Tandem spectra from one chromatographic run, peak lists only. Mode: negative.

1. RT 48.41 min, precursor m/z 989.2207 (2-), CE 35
       mz Abund [%]
===================
 399.2351        17
 403.2552        16
 424.1693        32
 433.5448        34
 489.3752        21
 563.0415        25
 601.0663        33
 605.4738       100
 626.2542        29
 648.5105        35
 650.3735        43
 669.2210        33
 670.2988        57
 729.0505        16
 779.5430        49
 826.9138        42
 827.6686        27
 858.4833        26
 945.4088        77
 950.9694        48
 971.2479        82
1247.4897        69

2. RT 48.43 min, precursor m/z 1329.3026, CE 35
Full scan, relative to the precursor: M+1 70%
       mz Abund [%]
===================
1285.4402       100
1295.4589        43

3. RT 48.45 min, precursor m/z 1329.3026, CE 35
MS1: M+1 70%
       mz Abund [%]
===================
 605.1655        33
1241.0696       100

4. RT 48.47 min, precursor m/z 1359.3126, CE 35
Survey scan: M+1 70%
       mz Abund [%]
===================
1001.9038        14
1197.2869       100

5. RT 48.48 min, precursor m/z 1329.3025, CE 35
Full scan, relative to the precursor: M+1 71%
       mz Abund [%]
===================
 803.4748        25
 827.1178        16
1252.1958       100

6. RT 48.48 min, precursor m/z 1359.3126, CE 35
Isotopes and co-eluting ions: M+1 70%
       mz Abund [%]
===================
 893.0779        38
 999.6274       100
1047.6226        63
1197.3059        35

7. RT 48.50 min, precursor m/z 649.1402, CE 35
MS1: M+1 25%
       mz Abund [%]
===================
 605.2415       100

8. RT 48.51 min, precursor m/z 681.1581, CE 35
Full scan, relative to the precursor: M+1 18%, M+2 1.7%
       mz Abund [%]
===================
 283.0990         3
 327.0166         4
 341.2136         2
 344.0718         2
 359.2068       100
 513.9766         2
 536.5331         2
 538.3230         3
 548.3913         3
 636.7160        10
 637.4042        19
 645.2926         2
 661.1772         5

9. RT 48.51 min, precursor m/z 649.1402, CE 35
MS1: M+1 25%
       mz Abund [%]
===================
 255.0503         5
 365.2486         4
 405.1255         6
 409.4619        10
 413.3434         9
 487.5232         6
 499.4749         4
 501.0054         5
 505.3815        58
 517.3404         4
 531.6959        13
 563.2769         5
 573.6219         8
 577.4932         5
 589.3618        26
 604.8156         5
 605.4362        10
 607.2420       100
 614.1425         4
 621.1412         5
 632.6929         7
 633.4343        18

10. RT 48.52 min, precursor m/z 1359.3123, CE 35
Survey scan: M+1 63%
       mz Abund [%]
===================
 845.3271        41
1083.7368        11
1090.4227        35
1154.3787        46
1197.1575       100
1342.6227        21

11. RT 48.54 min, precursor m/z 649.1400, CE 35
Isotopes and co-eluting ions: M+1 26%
       mz Abund [%]
===================
 605.2380       100
 606.2418         2
 631.6028         3

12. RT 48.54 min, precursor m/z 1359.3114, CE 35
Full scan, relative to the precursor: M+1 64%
       mz Abund [%]
===================
1196.3483        31
1197.2760       100

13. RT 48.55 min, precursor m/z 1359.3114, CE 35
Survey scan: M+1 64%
       mz Abund [%]
===================
 953.3054        45
1147.3995        25
1174.6151       100
1197.0520        44
1315.4683        24
1341.8452        24

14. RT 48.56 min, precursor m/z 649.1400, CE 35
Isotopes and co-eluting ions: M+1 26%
       mz Abund [%]
===================
 299.1066        27
 313.1406        39
 329.2233        35
 356.9840        23
 375.0326        51
 403.7912        19
 413.3798        30
 415.2573        26
 475.2291        61
 489.4274        72
 505.4711        53
 563.1318        34
 567.2321        19
 577.3771        33
 587.9095        25
 589.5323        19
 590.2955        28
 591.5794        22
 604.9836        34
 607.2984       100
 632.6559        31
 633.4634       100

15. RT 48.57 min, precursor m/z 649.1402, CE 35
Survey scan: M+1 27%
       mz Abund [%]
===================
 605.2273       100

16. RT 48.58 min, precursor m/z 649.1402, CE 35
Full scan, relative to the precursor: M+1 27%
       mz Abund [%]
===================
 241.1100        19
 307.2192        17
 354.3365        33
 424.2555        83
 438.0850        44
 471.5077        19
 474.2195        85
 501.4736        48
 504.1454        32
 517.3256        67
 518.3817        34
 531.5351        51
 573.4999        61
 577.3491        59
 588.3593       100
 606.2530        89
 608.4456        23
 614.5507        16
 629.5451        20
 631.6109        60
 632.4451        20
 634.3691        18

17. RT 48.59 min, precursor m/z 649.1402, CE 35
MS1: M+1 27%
       mz Abund [%]
===================
 198.8865        21
 315.0012        57
 337.4139        43
 403.2220        21
 419.2601        19
 431.0502        18
 461.0259        27
 475.2808       100
 483.4233        27
 505.4532        74
 507.2258        16
 563.3342        92
 569.2504        15
 572.7145        64
 588.4693        29
 590.9778        41
 605.6867        67
 607.0511        43
 615.2617        31
 632.3091        49
 632.9512        20
 633.5643        72

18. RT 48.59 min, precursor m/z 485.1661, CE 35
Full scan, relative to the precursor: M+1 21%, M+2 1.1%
       mz Abund [%]
===================
 141.1883         3
 156.9255         5
 161.0381         4
 162.8010         3
 173.0739        46
 174.8916        35
 190.9881        14
 193.0706       100
 215.1377         8
 216.9632         4
 219.0034         6
 235.0808        46
 325.2975         4
 337.1200        44
 355.3000         3
 361.7583         5
 367.2491         7
 371.3414         5
 385.0226         5
 425.2177        26
 467.2536        61
 470.1801         4

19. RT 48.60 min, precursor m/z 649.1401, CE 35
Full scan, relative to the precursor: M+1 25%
       mz Abund [%]
===================
 257.0350        31
 285.3364        27
 299.0858        14
 374.2368        22
 412.1919        15
 420.2793        22
 446.2662        17
 494.2899        28
 499.7068        14
 504.5670        34
 506.3287        14
 508.1979        17
 517.5643        24
 560.2944        21
 563.2263        27
 573.3954        39
 587.4966        18
 603.3643        13
 604.3012        23
 606.4470       100
 630.3172        12
 631.6489        37

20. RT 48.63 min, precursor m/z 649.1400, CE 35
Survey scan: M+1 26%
       mz Abund [%]
===================
 243.1297        59
 299.1569        32
 300.2477        64
 311.1303        30
 349.1406        41
 427.2575        58
 474.5394        50
 486.8862        34
 517.4702        42
 529.6906        41
 537.3052        30
 544.4592        22
 564.1965        38
 570.1577        30
 587.4609        44
 588.2883        36
 589.2911        41
 590.2538        34
 606.4888        90
 608.2261        57
 614.2809       100
 615.3796        37

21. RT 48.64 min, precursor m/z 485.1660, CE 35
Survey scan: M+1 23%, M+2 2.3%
       mz Abund [%]
===================
 157.0479         6
 173.0065        20
 174.9812        35
 184.1562         4
 191.1545        12
 193.0210       100
 201.1583         5
 202.9915         3
 215.1883         3
 232.8811         4
 235.0379        53
 277.2924         4
 279.0086         6
 319.1846         2
 337.1117        36
 341.3067         4
 355.2421         4
 423.4057         5
 425.0702        18
 441.4415         6
 463.1338         6
 467.3066        37

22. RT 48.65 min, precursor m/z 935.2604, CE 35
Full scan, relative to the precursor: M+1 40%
       mz Abund [%]
===================
 545.2322        44
 563.3143         3
 739.2282       100
 793.2465         6
 887.2006        16
 917.1762         8

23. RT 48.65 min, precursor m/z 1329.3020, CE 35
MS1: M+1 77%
       mz Abund [%]
===================
 604.8992       100

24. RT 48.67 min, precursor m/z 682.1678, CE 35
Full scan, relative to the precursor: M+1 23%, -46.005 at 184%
       mz Abund [%]
===================
 359.2950         3
 636.2589         4
 637.4836        17
 638.3015       100

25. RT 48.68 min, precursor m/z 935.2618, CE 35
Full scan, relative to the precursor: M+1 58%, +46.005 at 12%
       mz Abund [%]
===================
 545.2390        43
 563.2472         3
 739.2407       100
 793.1884         5
 887.2688        13
 917.2081         9

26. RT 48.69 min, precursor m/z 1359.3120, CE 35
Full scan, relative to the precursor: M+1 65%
       mz Abund [%]
===================
 575.1689        30
 593.3063        12
 636.0944       100
 679.0483        72
 944.2383        14
1085.5084        21
1316.3027        17
1329.8450        79

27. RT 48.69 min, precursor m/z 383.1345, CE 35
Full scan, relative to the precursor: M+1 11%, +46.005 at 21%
       mz Abund [%]
===================
 163.9816        24
 178.9959       100

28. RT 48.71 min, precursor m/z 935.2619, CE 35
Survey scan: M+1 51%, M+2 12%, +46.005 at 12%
       mz Abund [%]
===================
 545.2327        42
 563.3006         3
 739.2231       100
 793.2304         6
 887.2928        13
 917.2244         9

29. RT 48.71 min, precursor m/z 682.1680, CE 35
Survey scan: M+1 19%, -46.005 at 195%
       mz Abund [%]
===================
 359.2250         5
 621.2960         4
 636.0469         2
 637.4127        14
 638.3198       100

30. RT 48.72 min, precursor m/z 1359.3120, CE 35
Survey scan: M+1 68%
       mz Abund [%]
===================
 635.0609        40
 636.3933       100
 679.1316        15
 722.1262        22
 810.2120        16
 862.4263        14
 864.3618        16
 938.2153         8
1010.6467        17
1090.8317        22
1237.9564        18
1315.8502        18
1330.6385        16

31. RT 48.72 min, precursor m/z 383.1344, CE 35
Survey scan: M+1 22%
       mz Abund [%]
===================
 163.9880        26
 178.9960       100

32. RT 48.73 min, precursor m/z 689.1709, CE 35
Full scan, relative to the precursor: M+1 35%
       mz Abund [%]
===================
 269.0690         7
 526.4548         4
 545.2509        89
 563.2579       100
 645.3004        11

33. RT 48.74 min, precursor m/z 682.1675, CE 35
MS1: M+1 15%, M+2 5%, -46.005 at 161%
       mz Abund [%]
===================
 636.2859         5
 637.4557         8
 638.3363       100
 649.4164         2
 650.3784         3
 663.2379         3

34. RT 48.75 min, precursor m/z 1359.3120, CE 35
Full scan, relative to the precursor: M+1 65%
       mz Abund [%]
===================
 635.2167        69
 636.1578       100
 680.1292        18
 864.4998        43
 933.4603        24
1154.4341        11
1341.8748        51

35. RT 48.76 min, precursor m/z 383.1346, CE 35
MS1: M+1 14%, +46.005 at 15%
       mz Abund [%]
===================
 163.9835        27
 179.0451       100

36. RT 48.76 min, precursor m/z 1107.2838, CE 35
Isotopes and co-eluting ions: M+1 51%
       mz Abund [%]
===================
 377.8830        15
 509.4410        43
 525.3147        20
 604.3711        42
 635.6860        42
 667.4602        63
 765.4696        17
 869.6737        20
 945.1545        32
1075.4365       100
1089.4534        30

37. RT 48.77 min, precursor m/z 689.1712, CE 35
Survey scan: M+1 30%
       mz Abund [%]
===================
 269.1883         5
 526.5257         3
 545.2519        78
 563.2256       100
 645.2917         9
 671.0206         3

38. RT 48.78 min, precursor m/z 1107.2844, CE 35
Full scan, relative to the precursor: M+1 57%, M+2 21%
       mz Abund [%]
===================
 485.3609        20
 561.8966        26
 563.2324        16
 669.3448        19
 745.1984       100
 885.4805        24
 990.6772        12
1044.4359        46
1047.7067        13
1088.3488        20
1089.4619         8

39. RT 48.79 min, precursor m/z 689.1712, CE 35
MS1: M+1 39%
       mz Abund [%]
===================
 269.0969         6
 526.3497         2
 545.2422        82
 563.2425       100
 645.2680         9
 671.1949         2

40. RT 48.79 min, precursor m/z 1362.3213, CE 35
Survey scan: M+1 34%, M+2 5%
       mz Abund [%]
===================
 635.4059       100
 636.3610        13
 637.2223        55
 679.3539        10
 680.3730        23
1068.3160        12
1302.4844        57
1326.3425        48

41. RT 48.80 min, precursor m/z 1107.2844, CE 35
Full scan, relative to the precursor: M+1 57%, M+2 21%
       mz Abund [%]
===================
 323.3004        28
 415.1860        15
 443.4830        39
 757.6371        64
 931.7867        12
 946.4669       100
 950.7408        23
 985.2922        28
1042.2498        14
1089.6071        84

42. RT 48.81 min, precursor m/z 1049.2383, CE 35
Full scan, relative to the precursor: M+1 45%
       mz Abund [%]
===================
 395.1825        24
 398.9799        29
1003.8217        18
1015.2573        15
1031.4946       100

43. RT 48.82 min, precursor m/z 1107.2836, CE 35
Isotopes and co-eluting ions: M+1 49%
       mz Abund [%]
===================
 563.6613        51
 769.6744        22
 777.2246        82
 795.4997        27
 797.2332        11
 867.2612        22
 931.4935        76
 977.1960        37
1027.1105        46
1087.0321        17
1089.8790       100

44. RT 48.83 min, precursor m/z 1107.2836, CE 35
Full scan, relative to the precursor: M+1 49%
       mz Abund [%]
===================
 490.0014        24
 561.2028        20
 634.5287        18
 742.2501        20
 798.5547       100
 879.6379        16
 898.6965        19
1063.7134        18

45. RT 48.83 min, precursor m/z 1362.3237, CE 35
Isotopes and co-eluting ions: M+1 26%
       mz Abund [%]
===================
 635.3453       100
 636.4714        98
 637.3910        71
 678.7638         7
 679.3683        17
 680.9743        52
 756.5922         6
1068.3640        16
1094.2108         6
1166.4935         3

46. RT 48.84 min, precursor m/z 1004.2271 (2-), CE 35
       mz Abund [%]
===================
 515.5658        42
 563.4850        53
 564.1741        14
 660.1680        21
 673.9524        14
 680.4810        23
 729.3212        41
 732.1421        11
 807.2518        38
 831.5778        44
 842.8171        31
 875.3160        62
 915.5759       100
 916.7511        31
 926.4357        36
 944.5482        21
 956.4078        20
 958.0837        86
 960.1620        41
 964.1754        14
 982.4567        18
 986.5156        11

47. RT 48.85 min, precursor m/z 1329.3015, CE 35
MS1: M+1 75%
       mz Abund [%]
===================
1200.8555        71
1286.4180        50
1311.3206       100

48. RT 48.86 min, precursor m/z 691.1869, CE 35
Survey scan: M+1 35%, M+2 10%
       mz Abund [%]
===================
 269.1689        15
 421.2573         5
 545.1972        81
 546.2476         4
 547.3706         3
 563.2538       100
 564.3898         6
 565.4424         4
 571.1865         2

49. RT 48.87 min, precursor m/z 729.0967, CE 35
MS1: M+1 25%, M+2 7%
       mz Abund [%]
===================
 415.1247         2
 642.6755         3
 643.2941        41
 685.1978       100
 711.1931         3

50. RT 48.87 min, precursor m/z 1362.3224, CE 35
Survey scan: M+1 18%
       mz Abund [%]
===================
 635.1754       100
 636.1039        49
 679.3761        39
 680.1815        81
 681.1458        11
 714.0101        37
1003.5575        14
1221.1813         5
1344.0703         4

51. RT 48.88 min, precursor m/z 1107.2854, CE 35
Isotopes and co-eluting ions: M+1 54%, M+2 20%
       mz Abund [%]
===================
 738.0685         9
 783.7892         6
 798.4780        37
 832.1958       100
 916.0297        29
 931.4441        15
 978.5894        21
 983.1360        22
1048.4146        21
1078.2164         9
1090.6252        75

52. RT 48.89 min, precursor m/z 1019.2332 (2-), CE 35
       mz Abund [%]
===================
 709.2646         9
 825.6687        92
 857.1282        32
 881.5518        91
 933.1095        37
 974.4508        37
 975.5386       100
 991.3784        42
1001.5398        59

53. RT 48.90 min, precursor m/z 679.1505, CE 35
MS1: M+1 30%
       mz Abund [%]
===================
 635.2313       100

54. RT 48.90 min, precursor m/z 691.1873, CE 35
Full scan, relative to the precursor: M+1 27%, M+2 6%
       mz Abund [%]
===================
 269.1122        16
 421.1974         4
 545.2318        92
 546.3667         2
 563.2554       100
 564.3457         4

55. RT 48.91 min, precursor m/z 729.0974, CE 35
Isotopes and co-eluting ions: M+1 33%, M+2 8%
       mz Abund [%]
===================
 415.1578         2
 643.1967        39
 685.1942       100

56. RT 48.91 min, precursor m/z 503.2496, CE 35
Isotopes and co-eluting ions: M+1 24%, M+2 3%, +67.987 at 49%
       mz Abund [%]
===================
 161.1207         7
 175.1463        12
 246.1123         7
 252.7686        16
 297.2300        12
 299.0901        51
 321.1629         8
 323.0829        13
 327.2047        10
 329.2219        13
 341.3940        25
 361.1613        10
 387.4594        15
 423.2679        32
 429.6929        24
 443.4619        11
 457.2516       100
 459.2859        12
 469.2761        17
 481.3960        10
 485.3256        46
 488.2891        23

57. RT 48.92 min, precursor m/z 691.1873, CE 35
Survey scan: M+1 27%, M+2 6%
       mz Abund [%]
===================
 269.0583        25
 270.1534         6
 421.2865         9
 431.2246         2
 545.2352        94
 546.2382        58
 563.2376       100
 564.2783        61

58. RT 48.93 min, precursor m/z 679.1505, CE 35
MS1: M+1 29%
       mz Abund [%]
===================
 635.2618       100

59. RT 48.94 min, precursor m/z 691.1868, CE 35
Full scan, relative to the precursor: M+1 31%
       mz Abund [%]
===================
 269.1558        17
 421.3197         5
 545.2353        92
 563.2556       100

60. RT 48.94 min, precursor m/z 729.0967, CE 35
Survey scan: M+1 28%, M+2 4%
       mz Abund [%]
===================
 415.2173         3
 643.2045        42
 685.1951       100
 711.2417         3

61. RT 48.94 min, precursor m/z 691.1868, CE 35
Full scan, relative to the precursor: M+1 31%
       mz Abund [%]
===================
 269.0696        27
 270.1902         4
 421.2540         8
 545.2150        93
 546.2798        51
 563.2704       100
 564.2607        56

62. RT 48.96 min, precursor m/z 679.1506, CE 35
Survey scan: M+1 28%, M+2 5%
       mz Abund [%]
===================
 635.2581       100

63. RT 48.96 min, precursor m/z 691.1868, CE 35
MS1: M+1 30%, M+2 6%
       mz Abund [%]
===================
 269.0865        23
 270.1118         5
 421.2187         6
 545.2704        82
 546.2692        42
 563.2335       100
 564.2667        45

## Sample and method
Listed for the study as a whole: Petroselinum crispum, blank sample
MS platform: LTQ-FT (Thermo Fisher Scientific)
Sample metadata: cultivar: Paramount; tissue: root; treatment: cultivation shelf grown, 15N labeled
Study: LC-MS analysis of parsley
